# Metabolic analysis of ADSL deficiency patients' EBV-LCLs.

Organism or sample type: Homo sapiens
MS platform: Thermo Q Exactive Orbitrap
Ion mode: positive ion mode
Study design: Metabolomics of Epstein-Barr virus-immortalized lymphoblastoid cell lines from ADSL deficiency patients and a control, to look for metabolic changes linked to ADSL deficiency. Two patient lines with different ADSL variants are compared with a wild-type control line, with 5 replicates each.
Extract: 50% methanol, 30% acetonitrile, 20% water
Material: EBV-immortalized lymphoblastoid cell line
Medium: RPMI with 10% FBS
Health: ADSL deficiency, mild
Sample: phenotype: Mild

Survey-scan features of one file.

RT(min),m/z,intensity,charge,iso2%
6.33,251.164,1.2e5,-,-
6.33,112.076,9.8e4,-,-
6.33,168.065,9.8e4,-,-
6.35,122.071,1.3e5,-,-
6.35,107.070,1.2e5,-,-
6.35,247.129,1.2e5,-,-
6.35,167.095,1.1e5,-,-
6.37,366.051,1.1e5,-,-
6.39,255.967,2.2e5,-,-
6.39,297.079,1.5e5,-,-
6.39,407.099,1.4e5,-,-
6.41,444.068,5.2e5,1,35
6.41,116.079,4.6e5,-,-
6.41,193.095,2.7e5,-,-
6.43,192.074,4.8e5,-,-
6.43,80.948,3.5e5,-,-
6.43,443.075,8.2e4,-,-
6.43,79.029,8.0e4,-,-
6.46,481.114,1.7e5,-,-
6.48,160.097,5.5e5,-,-
6.52,442.071,6.5e5,-,-
6.52,82.053,5.7e5,-,-
6.52,195.088,4.5e5,-,-
6.52,71.069,4.3e5,-,-
6.52,217.993,2.1e5,-,-
6.52,115.768,2.1e5,-,-
6.52,536.165,2.0e5,-,-
6.54,253.116,6.5e5,-,-
6.54,116.049,3.4e5,-,-
6.54,136.022,3.4e5,-,-
6.54,198.089,2.9e5,-,-
6.54,306.181,1.4e5,-,-
6.54,428.239,1.4e5,-,-
6.54,275.097,9.2e4,-,-
6.56,468.389,2.9e5,-,-
6.56,333.056,2.6e5,-,-
6.58,158.100,4.8e5,-,-
6.58,125.107,2.2e5,-,-
6.58,119.078,2.2e5,-,-
6.58,355.206,1.9e5,-,-
